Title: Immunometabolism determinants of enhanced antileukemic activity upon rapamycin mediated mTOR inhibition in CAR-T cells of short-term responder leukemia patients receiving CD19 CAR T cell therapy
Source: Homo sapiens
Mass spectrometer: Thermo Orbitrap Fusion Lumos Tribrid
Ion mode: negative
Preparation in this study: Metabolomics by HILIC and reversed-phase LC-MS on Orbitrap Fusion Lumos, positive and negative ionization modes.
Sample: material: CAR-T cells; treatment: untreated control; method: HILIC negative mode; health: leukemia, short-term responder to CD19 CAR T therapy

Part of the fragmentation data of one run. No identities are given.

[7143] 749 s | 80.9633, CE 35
strong (>30%): 80.963
medium (5-30%): 50.727 50.728 54.825 59.643 60.665

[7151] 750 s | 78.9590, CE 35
strong (>30%): 78.959
weak (<5%): 62.964

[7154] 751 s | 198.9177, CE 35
strong (>30%): 78.959

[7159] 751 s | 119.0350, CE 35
strong (>30%): 59.014

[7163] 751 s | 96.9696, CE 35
strong (>30%): 78.959
medium (5-30%): 96.969

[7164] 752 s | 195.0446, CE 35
strong (>30%): 78.959 96.969
medium (5-30%): 89.021 113.021
weak (<5%): 88.015 88.048 112.015 114.027

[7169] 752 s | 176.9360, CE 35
strong (>30%): 78.959
weak (<5%): 158.925

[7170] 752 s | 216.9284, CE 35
strong (>30%): 78.959 96.969
medium (5-30%): 59.014

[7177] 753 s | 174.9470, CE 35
strong (>30%): 78.959

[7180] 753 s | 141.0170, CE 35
strong (>30%): 59.014

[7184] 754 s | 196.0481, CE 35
strong (>30%): 78.959 89.021 90.024 114.024 115.031
medium (5-30%): 60.053 61.056 61.059 62.063 79.963 88.015 88.045 88.048 89.018 89.051 89.054 90.027 90.058 91.031 96.969 97.974 113.018
weak (<5%): 42.945 43.987 45.031 59.047 68.025 80.963 87.042 90.060 98.974 112.015 116.928 133.041

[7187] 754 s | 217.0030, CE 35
strong (>30%): 78.959 96.969
medium (5-30%): 59.014

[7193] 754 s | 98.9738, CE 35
strong (>30%): 78.959 80.963
medium (5-30%): 78.965 98.973
weak (<5%): 41.998 55.019 81.953

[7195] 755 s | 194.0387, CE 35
strong (>30%): 78.959 96.969
medium (5-30%): 88.015 89.021 113.021
weak (<5%): 87.042 88.048 112.015

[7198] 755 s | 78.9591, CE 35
strong (>30%): 78.959
weak (<5%): 62.964

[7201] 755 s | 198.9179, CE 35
strong (>30%): 78.959

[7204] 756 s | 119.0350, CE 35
strong (>30%): 59.014

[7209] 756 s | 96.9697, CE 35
strong (>30%): 78.959
medium (5-30%): 96.969

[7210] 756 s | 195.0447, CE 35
strong (>30%): 113.021 114.027 176.936 195.045
medium (5-30%): 112.015 132.038 158.925
weak (<5%): 131.032 133.044 176.028 177.034

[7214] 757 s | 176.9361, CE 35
strong (>30%): 78.959
weak (<5%): 158.925

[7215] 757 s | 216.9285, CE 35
strong (>30%): 78.959 96.969
medium (5-30%): 59.014

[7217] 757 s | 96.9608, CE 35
strong (>30%): 78.959

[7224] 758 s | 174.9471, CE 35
strong (>30%): 78.959
weak (<5%): 68.996

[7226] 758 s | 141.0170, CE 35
strong (>30%): 59.014

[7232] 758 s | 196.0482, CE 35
strong (>30%): 78.959 88.015 89.021 89.051 90.024 114.024 115.031
medium (5-30%): 44.025 59.047 60.053 61.056 61.059 62.063 79.963 80.965 87.042 88.012 88.045 88.048 89.018 89.054 90.058 91.031 96.969 97.974 98.974 113.018 113.021
weak (<5%): 42.009 60.050 68.025 69.031 100.005 116.928 133.041 196.048

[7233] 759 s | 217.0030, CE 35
strong (>30%): 59.014 78.959 96.969
weak (<5%): 174.992

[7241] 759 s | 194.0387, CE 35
strong (>30%): 78.959 96.969
medium (5-30%): 88.015 89.021 112.015 113.021
weak (<5%): 60.053 87.042 88.048

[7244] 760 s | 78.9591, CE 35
strong (>30%): 78.959
weak (<5%): 62.964

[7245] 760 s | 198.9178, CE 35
strong (>30%): 78.959

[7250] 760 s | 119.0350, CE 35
strong (>30%): 59.014

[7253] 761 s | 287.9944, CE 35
strong (>30%): 59.014
weak (<5%): 143.952 203.973

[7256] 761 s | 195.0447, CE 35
strong (>30%): 78.959 96.969
medium (5-30%): 88.015 88.048 89.021 89.054 112.015 113.021 114.027
weak (<5%): 60.053 61.059 87.042 90.027

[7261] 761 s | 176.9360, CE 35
strong (>30%): 78.959
weak (<5%): 158.925

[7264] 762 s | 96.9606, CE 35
strong (>30%): 78.959

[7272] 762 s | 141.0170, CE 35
strong (>30%): 59.014

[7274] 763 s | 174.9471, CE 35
strong (>30%): 78.959
weak (<5%): 68.995

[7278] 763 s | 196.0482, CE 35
strong (>30%): 78.959 88.015 88.048 89.018 89.021 89.051 90.024 90.058 113.018 114.024 115.031
medium (5-30%): 42.009 44.025 46.035 60.053 61.057 61.059 62.063 68.022 68.025 69.028 79.963 80.965 87.042 88.045 89.054 90.027 91.031 96.969 97.974 112.015 113.021 133.041 196.048
weak (<5%): 45.031 62.895

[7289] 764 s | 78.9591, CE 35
strong (>30%): 78.959
weak (<5%): 62.964

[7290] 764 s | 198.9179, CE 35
strong (>30%): 78.959

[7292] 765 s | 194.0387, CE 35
strong (>30%): 78.959 96.969
medium (5-30%): 87.042 88.015 88.048 89.021 112.015 113.021
weak (<5%): 59.047 60.053 87.008 114.027
